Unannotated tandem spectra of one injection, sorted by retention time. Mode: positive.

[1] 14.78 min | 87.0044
76.9924  81, 84.9596  41
85.0083  100

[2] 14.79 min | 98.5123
77.9999  5, 86.0069  7
87.0044  100, 88.0047  2
90.9485  6, 95.0119  5
96.0098  91

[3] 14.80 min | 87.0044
86.0066  100, 86.3477  3
86.4011  4, 87.0028  30

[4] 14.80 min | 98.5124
77.9987  10, 86.0047  4
87.0042  100, 90.9476  3
95.0131  7, 96.0096  86

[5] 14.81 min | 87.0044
85.0082  27, 87.0041  100

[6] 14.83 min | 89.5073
77.9988  8, 86.0061  12
87.0042  100, 88.0039  2

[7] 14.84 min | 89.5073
77.9992  6, 86.0060  10
87.0042  100, 88.0039  2

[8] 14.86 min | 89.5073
78.0000  10, 86.0060  12
87.0042  100

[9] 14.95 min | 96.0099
77.9943  8, 86.0074  56
87.0042  100, 90.9474  41
96.0099  78

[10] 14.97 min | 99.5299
77.9993  5, 79.0187  5
86.0067  6, 87.0043  100
88.0057  8, 90.9475  12
96.0101  50, 97.0108  9
97.9693  6, 98.0128  4

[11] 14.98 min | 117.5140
74.9374  100, 76.9358  46
88.9320  31, 92.9494  51
102.9409  47, 103.0196  39
104.9482  24, 113.8917  36
113.9636  48, 115.9396  29

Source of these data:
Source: Mus musculus
Mass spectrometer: maXis
Study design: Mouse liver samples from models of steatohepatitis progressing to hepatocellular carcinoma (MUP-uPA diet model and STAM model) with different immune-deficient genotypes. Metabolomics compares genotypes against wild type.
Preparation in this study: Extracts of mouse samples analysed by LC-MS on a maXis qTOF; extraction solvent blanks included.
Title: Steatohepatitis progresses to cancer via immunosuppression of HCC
